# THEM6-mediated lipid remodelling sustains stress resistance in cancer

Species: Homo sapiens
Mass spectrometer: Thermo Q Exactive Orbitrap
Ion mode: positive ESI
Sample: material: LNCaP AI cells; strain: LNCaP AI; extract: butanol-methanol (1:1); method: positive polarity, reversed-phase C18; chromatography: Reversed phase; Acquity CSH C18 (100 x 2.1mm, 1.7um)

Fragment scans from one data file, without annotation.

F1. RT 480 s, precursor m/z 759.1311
+++ [above 40% of base peak]:
184.074
+ [below 10%]:
86.097, 185.077

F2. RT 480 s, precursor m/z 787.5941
+++ [above 40% of base peak]:
184.073, 603.535
++ [10-40%]:
185.077, 186.078
+ [below 10%]:
81.070, 95.086, 787.593

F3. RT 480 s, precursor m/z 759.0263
+++ [above 40% of base peak]:
184.074
+ [below 10%]:
86.097, 185.077

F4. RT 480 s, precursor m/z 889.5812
+++ [above 40% of base peak]:
184.074, 629.552
+ [below 10%]:
95.086, 207.963, 341.306, 383.923, 467.249, 758.569, 782.145, 878.924

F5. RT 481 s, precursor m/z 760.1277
+++ [above 40% of base peak]:
184.074
++ [10-40%]:
185.077
+ [below 10%]:
86.097, 186.078

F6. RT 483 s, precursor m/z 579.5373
+++ [above 40% of base peak]:
579.534
++ [10-40%]:
81.070, 95.086, 97.101, 109.101
+ [below 10%]:
57.070, 83.086, 137.133, 151.955, 544.391

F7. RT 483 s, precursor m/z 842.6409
+++ [above 40% of base peak]:
184.074
+ [below 10%]:
534.919, 585.035, 644.523, 750.903, 784.574

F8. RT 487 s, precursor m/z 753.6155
+++ [above 40% of base peak]:
184.074
+ [below 10%]:
753.616

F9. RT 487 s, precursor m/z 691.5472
+++ [above 40% of base peak]:
184.074, 550.492
++ [10-40%]:
313.275
+ [below 10%]:
81.070, 83.086, 121.101, 185.077, 219.211, 314.278, 549.490

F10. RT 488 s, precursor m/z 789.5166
+++ [above 40% of base peak]:
604.539, 648.504
++ [10-40%]:
164.008, 184.073, 603.532
+ [below 10%]:
120.966, 186.078, 341.303, 746.481, 789.515

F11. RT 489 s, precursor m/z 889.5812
+++ [above 40% of base peak]:
184.074, 629.547
++ [10-40%]:
69.921, 95.891, 119.125, 233.055, 266.849, 555.253, 557.938

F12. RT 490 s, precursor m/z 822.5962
+++ [above 40% of base peak]:
184.074
+ [below 10%]:
82.923, 252.315, 419.758, 502.472, 584.393

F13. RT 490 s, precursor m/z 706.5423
+++ [above 40% of base peak]:
184.074
+ [below 10%]:
185.077, 590.425

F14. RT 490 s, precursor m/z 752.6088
+++ [above 40% of base peak]:
184.074

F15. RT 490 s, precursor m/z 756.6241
+++ [above 40% of base peak]:
184.074
++ [10-40%]:
185.077, 186.078
+ [below 10%]:
86.096, 187.081, 756.614

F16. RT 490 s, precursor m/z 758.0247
+++ [above 40% of base peak]:
184.074

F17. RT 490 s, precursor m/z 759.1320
+++ [above 40% of base peak]:
184.074
+ [below 10%]:
86.097, 185.077

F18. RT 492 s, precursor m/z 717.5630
+++ [above 40% of base peak]:
184.074, 576.508
++ [10-40%]:
185.077
+ [below 10%]:
81.070, 83.086, 95.086, 121.101, 339.290, 340.293, 575.504

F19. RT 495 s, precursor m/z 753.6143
+++ [above 40% of base peak]:
184.074
+ [below 10%]:
753.613

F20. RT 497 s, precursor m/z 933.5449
+++ [above 40% of base peak]:
286.991, 933.544
+ [below 10%]:
270.152, 656.572, 913.674

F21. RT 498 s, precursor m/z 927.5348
+++ [above 40% of base peak]:
298.994
++ [10-40%]:
102.138, 230.875, 927.528
+ [below 10%]:
87.941, 149.090, 242.756, 376.153

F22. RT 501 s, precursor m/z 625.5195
+++ [above 40% of base peak]:
53.022, 53.936, 63.094, 78.092, 380.393

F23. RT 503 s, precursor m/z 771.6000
+++ [above 40% of base peak]:
184.074
++ [10-40%]:
185.077
+ [below 10%]:
86.097, 186.078

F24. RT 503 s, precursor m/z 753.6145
+++ [above 40% of base peak]:
184.074

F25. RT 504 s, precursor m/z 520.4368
+++ [above 40% of base peak]:
177.055, 184.074
+ [below 10%]:
57.070, 85.101, 149.060, 195.066, 233.118

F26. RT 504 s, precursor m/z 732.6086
+++ [above 40% of base peak]:
184.074
+ [below 10%]:
185.077

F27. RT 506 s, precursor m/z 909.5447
+++ [above 40% of base peak]:
286.991, 909.551
+ [below 10%]:
86.037, 90.904, 145.861, 328.264

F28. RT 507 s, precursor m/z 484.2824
+++ [above 40% of base peak]:
60.973, 103.902, 106.912, 385.740

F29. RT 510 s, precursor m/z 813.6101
+++ [above 40% of base peak]:
184.074
++ [10-40%]:
185.077, 186.077
+ [below 10%]:
341.306, 629.547

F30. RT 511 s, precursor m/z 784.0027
+++ [above 40% of base peak]:
184.073
+ [below 10%]:
86.096
